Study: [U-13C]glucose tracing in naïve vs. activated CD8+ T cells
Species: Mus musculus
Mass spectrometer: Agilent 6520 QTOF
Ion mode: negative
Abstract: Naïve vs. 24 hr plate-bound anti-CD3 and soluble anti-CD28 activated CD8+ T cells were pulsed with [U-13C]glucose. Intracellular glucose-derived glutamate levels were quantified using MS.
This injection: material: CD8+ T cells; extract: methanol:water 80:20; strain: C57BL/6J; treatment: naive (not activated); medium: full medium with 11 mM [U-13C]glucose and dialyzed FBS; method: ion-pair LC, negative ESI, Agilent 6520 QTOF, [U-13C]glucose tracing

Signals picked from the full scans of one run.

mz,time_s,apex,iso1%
379.001,98,2.5e3,-
349.004,98,1.8e3,-
415.019,98,1.7e3,-
449.016,98,1.6e3,-
485.015,98,1.5e3,-
263.000,98,1.5e3,-
285.006,98,1.3e3,-
587.023,98,1.1e3,-
375.008,98,2.8e3,-
248.973,98,2.7e3,-
241.007,98,2.3e3,-
273.015,98,2.1e3,-
435.013,98,1.9e3,-
403.012,98,1.9e3,26
389.008,98,1.9e3,-
367.009,98,1.8e3,-
381.005,98,1.7e3,-
413.014,98,1.6e3,24
239.003,98,1.3e3,-
351.006,99,2.2e3,-
337.014,99,2.2e3,-
256.996,99,1.9e3,-
218.992,99,1.9e3,-
395.006,99,1.8e3,-
333.010,99,1.6e3,-
335.007,99,1.6e3,-
475.015,99,1.5e3,-
283.012,99,1.5e3,-
511.022,99,1.3e3,-
417.014,99,2.1e3,-
143.070,99,1.3e3,-
409.278,99,1.1e3,-
307.005,99,2.0e3,-
301.009,99,2.0e3,-
327.005,99,1.9e3,-
253.003,99,1.4e3,-
485.019,99,1.3e3,-
383.016,99,1.8e3,-
274.998,99,1.5e3,-
447.021,99,1.3e3,-
569.024,99,1.1e3,-
221.003,99,1.1e3,-
223.023,99,3.6e3,-
421.160,99,2.2e3,-
465.020,99,1.9e3,-
401.021,99,1.8e3,-
425.016,99,1.5e3,-
251.006,99,1.4e3,-
195.000,99,1.4e3,-
547.027,99,1.3e3,-
323.011,100,3.0e3,-
273.016,100,2.9e3,-
271.138,100,2.0e3,-
180.990,100,2.0e3,-
225.004,100,1.8e3,-
403.018,100,1.8e3,-
431.192,100,1.7e3,-
207.004,100,1.7e3,-
295.004,100,1.6e3,-
495.021,100,1.5e3,-
381.010,100,1.5e3,-
431.011,100,1.5e3,-
285.004,100,1.4e3,-
445.018,100,1.2e3,-
271.230,100,2.0e3,-
213.000,100,1.7e3,-
387.016,100,1.7e3,-
363.010,100,1.7e3,-
192.995,100,1.5e3,-
263.002,100,1.4e3,-
115.039,100,1.2e3,-
419.018,100,1.9e3,-
327.001,100,1.7e3,-
271.227,100,1.6e3,-
191.013,100,1.5e3,-
195.811,100,1.2e3,-
197.808,100,1.2e3,-
130.992,100,1.9e3,-
236.996,100,1.9e3,-
256.999,100,1.7e3,-
281.002,100,1.6e3,-
367.008,100,1.5e3,-
162.999,101,2.8e3,-
278.992,101,2.0e3,-
395.009,101,1.8e3,-
347.010,101,1.1e3,-
351.009,101,1.9e3,-
180.986,101,1.6e3,-
234.999,101,1.1e3,-
401.015,101,1.9e3,-
407.006,101,1.7e3,-
349.007,101,1.3e3,-
375.005,101,2.1e3,-
293.178,101,1.9e3,-
383.015,101,1.7e3,-
417.015,101,1.5e3,28
195.000,101,1.5e3,-
427.010,101,1.4e3,-
469.018,102,1.8e3,-
369.011,102,1.7e3,-
385.006,102,1.5e3,-
247.001,102,1.4e3,-
505.015,102,1.4e3,-
313.002,102,1.3e3,-
459.011,102,1.1e3,-
170.943,102,1.1e3,-
278.995,102,1.5e3,-
499.018,102,1.1e3,-
317.000,103,1.2e3,-
441.010,103,1.6e3,-
457.017,103,1.4e3,-
425.010,103,1.4e3,-
509.019,103,1.2e3,-
355.017,104,2.7e3,-
451.018,104,1.7e3,-
421.014,104,1.7e3,-
435.017,104,1.7e3,-
433.021,104,1.5e3,-
247.004,104,1.3e3,-
555.015,104,1.2e3,-
314.942,104,2.2e3,-
319.010,104,2.1e3,-
316.939,104,1.9e3,-
257.003,104,1.8e3,-
191.009,104,1.6e3,-
415.016,104,1.6e3,-
469.024,104,1.6e3,-
293.004,104,1.5e3,-
519.028,104,1.5e3,-
188.952,104,1.5e3,-
445.019,104,1.4e3,-
531.020,104,1.4e3,-
503.018,104,1.4e3,-
449.020,104,1.4e3,-
481.022,104,1.3e3,-
379.011,104,1.3e3,-
199.097,104,1.3e3,-
523.022,104,1.3e3,-
313.009,104,1.2e3,-
569.023,104,1.2e3,-
479.022,104,1.2e3,-
142.086,104,1.1e3,-
190.949,104,1.1e3,-
159.007,104,3.3e3,-
269.005,104,2.5e3,-
321.011,104,2.1e3,-
191.012,104,2.1e3,-
371.009,104,1.9e3,-
171.066,104,1.8e3,-
237.001,104,1.8e3,-
369.016,104,1.6e3,-
251.009,104,1.6e3,-
333.014,104,1.6e3,-
331.011,104,1.4e3,-
537.024,104,1.3e3,-
515.022,104,1.3e3,-
267.004,104,1.3e3,-
517.026,104,1.2e3,-
207.004,104,2.3e3,-
175.001,104,2.1e3,-
307.007,104,2.1e3,-
301.011,104,1.9e3,17
192.994,104,1.8e3,-
214.994,104,1.8e3,-
385.015,104,1.6e3,-
186.999,104,1.6e3,-
411.013,104,1.3e3,-
205.007,104,1.2e3,-
207.001,105,2.8e3,-
437.019,105,2.0e3,-
351.014,105,1.8e3,-
281.003,105,1.6e3,-
253.007,105,1.5e3,-
263.007,105,1.5e3,-
367.016,105,1.5e3,-
242.999,105,1.3e3,-
239.008,105,1.2e3,-
271.009,105,1.8e3,-
353.012,105,1.7e3,-
181.993,105,1.4e3,-
231.002,105,1.4e3,-
447.021,105,1.3e3,-
387.020,105,2.0e3,-
305.017,105,2.2e3,-
319.008,105,1.9e3,-
255.016,105,1.6e3,-
119.036,106,2.7e3,-
87.008,106,1.6e3,-
694.974,106,1.3e3,-
299.015,106,1.2e3,-
177.051,106,1.1e3,-
580.986,106,2.2e3,-
223.015,106,2.0e3,-
630.984,106,1.7e3,-
189.002,106,1.3e3,-
397.014,106,1.2e3,-
323.014,106,3.2e3,-
157.051,106,3.1e3,-
287.005,106,1.6e3,-
255.013,106,1.5e3,-
481.004,106,1.4e3,-
218.997,106,1.3e3,-
365.014,106,1.3e3,-
530.994,107,1.8e3,-
395.004,107,1.5e3,-
127.002,107,3.1e3,-
244.998,107,2.5e3,-
114.991,107,2.5e3,-
329.003,107,1.4e3,-
234.996,107,1.3e3,-
333.093,107,1.2e3,-
580.997,107,1.4e3,-
381.007,107,1.4e3,-
319.003,108,2.0e3,-
212.999,108,1.2e3,-
199.806,108,2.7e3,-
343.008,108,2.0e3,-
271.010,108,1.2e3,-
278.992,108,1.9e3,-
531.002,108,1.5e3,-
92.995,108,2.5e3,-
248.975,108,1.9e3,-
285.006,108,1.2e3,-
311.002,108,1.1e3,-
236.991,108,1.9e3,-
294.998,108,1.7e3,-
471.017,108,1.5e3,-
133.006,108,1.3e3,-
261.002,108,1.1e3,-
252.997,108,1.1e3,-
744.974,109,1.2e3,-
323.010,109,2.3e3,-
301.007,109,1.9e3,17
179.036,109,1.7e3,-
153.066,109,1.5e3,-
134.894,109,1.3e3,-
680.979,109,1.2e3,-
269.140,109,2.5e3,-
347.006,109,1.6e3,-
152.000,109,1.1e3,-
127.038,109,1.1e3,-
131.071,109,3.5e3,-
269.143,109,2.4e3,-
694.977,109,2.3e3,-
105.960,109,2.0e3,-
335.004,109,1.5e3,-
630.982,110,2.9e3,20
305.012,110,1.6e3,-
69.998,110,1.4e3,-
186.002,110,1.9e3,-
145.084,110,1.6e3,-
144.924,110,2.1e3,-
401.090,110,3.3e3,-
234.989,110,2.7e3,-
74.006,110,1.7e3,-
457.011,111,3.4e3,-
557.021,111,2.7e3,-
633.024,111,2.2e3,-
365.008,111,3.6e3,-
429.009,111,3.6e3,-
461.014,111,3.5e3,-
443.012,111,3.5e3,-
477.017,111,3.5e3,-
533.017,111,3.4e3,-
447.015,111,3.4e3,-
393.007,111,3.4e3,-
425.010,111,3.4e3,-
515.018,111,3.3e3,-
505.020,111,3.2e3,-
487.015,111,3.2e3,-
523.018,111,3.2e3,-
489.015,111,3.2e3,29
529.019,111,3.1e3,-
485.014,111,3.0e3,-
503.015,111,2.9e3,-
555.024,111,2.9e3,-
541.022,111,2.8e3,-
517.015,111,2.8e3,-
583.021,111,2.8e3,-
561.025,111,2.7e3,-
549.016,111,2.7e3,-
539.020,111,2.7e3,-
569.026,111,2.6e3,-
601.021,111,2.5e3,-
615.027,111,2.3e3,-
575.021,111,2.3e3,-
605.028,111,2.3e3,-
643.024,111,2.2e3,-
647.027,111,2.0e3,-
201.078,111,1.8e3,-
697.028,111,1.3e3,-
563.023,111,3.6e3,-
232.997,111,3.6e3,-
467.012,111,3.6e3,-
493.017,111,3.5e3,-
347.007,111,3.5e3,-
519.018,111,3.5e3,-
645.015,111,3.4e3,-
521.023,111,3.4e3,-
577.029,111,3.4e3,-
411.013,111,3.3e3,-
497.017,111,3.3e3,-
511.019,111,3.2e3,-
549.020,111,3.2e3,-
509.022,111,3.1e3,-
573.023,111,3.1e3,-
543.022,111,3.0e3,-
551.018,111,3.0e3,-
555.031,111,3.0e3,-
565.021,111,2.9e3,-
525.019,111,2.9e3,-
613.024,111,2.9e3,-
597.026,111,2.8e3,-
559.029,111,2.8e3,-
159.066,111,2.8e3,-
579.024,111,2.8e3,-
591.031,111,2.7e3,-
587.028,111,2.7e3,-
535.020,111,2.7e3,-
553.021,111,2.7e3,-
567.023,111,2.6e3,-
593.024,111,2.6e3,-
607.028,111,2.6e3,-
571.024,111,2.5e3,-
599.023,111,2.5e3,-
619.029,111,2.5e3,-
589.022,111,2.4e3,-
625.024,111,2.4e3,-
611.026,111,2.4e3,-
585.026,111,2.3e3,-
639.031,111,2.3e3,-
673.034,111,2.3e3,-
675.027,111,2.3e3,-
637.034,111,2.2e3,-
621.029,111,2.2e3,-
651.026,111,2.2e3,-
603.031,111,2.2e3,-
635.028,111,2.2e3,-
629.026,111,2.2e3,-
653.033,111,2.0e3,-
649.028,111,2.0e3,-
661.029,111,2.0e3,-
617.023,111,2.0e3,-
671.032,111,2.0e3,-
687.036,111,1.9e3,-
667.029,111,1.7e3,-
683.033,111,1.7e3,-
741.031,111,1.7e3,-
705.042,111,1.7e3,-
173.079,111,1.7e3,-
689.036,111,1.7e3,-
175.001,111,1.5e3,-
731.021,111,1.4e3,-
735.035,111,1.4e3,-
713.031,111,1.3e3,-
715.034,111,1.3e3,-
711.034,111,1.3e3,-
717.038,111,1.2e3,-
739.041,111,1.2e3,-
751.035,111,1.1e3,-
479.017,111,3.2e3,-
609.034,111,3.1e3,-
627.031,111,2.9e3,-
631.010,111,2.8e3,-
641.033,111,2.8e3,-
623.030,111,2.7e3,-
677.033,111,2.7e3,-
659.036,111,2.7e3,-
214.997,111,2.6e3,-
171.066,111,2.5e3,-
589.029,111,2.5e3,-
139.002,111,2.4e3,-
655.034,111,2.3e3,-
665.028,111,2.1e3,-
709.036,111,2.1e3,-
657.027,111,2.1e3,-
669.034,111,2.1e3,-
663.028,111,2.1e3,-
705.032,111,2.0e3,-
685.039,111,2.0e3,-
205.000,111,2.0e3,-
723.027,111,1.9e3,-
707.032,111,1.9e3,-
727.030,111,1.8e3,-
745.016,111,1.8e3,-
703.037,111,1.8e3,-
699.033,111,1.7e3,-
721.032,111,1.6e3,-
719.035,111,1.6e3,-
693.029,111,1.6e3,-
755.036,111,1.5e3,-
729.031,111,1.4e3,-
717.030,111,1.4e3,-
725.030,111,1.4e3,-
757.033,111,1.3e3,-
759.036,111,1.3e3,-
777.036,111,1.3e3,-
769.042,111,1.3e3,-
733.034,111,1.3e3,-
753.039,111,1.3e3,-
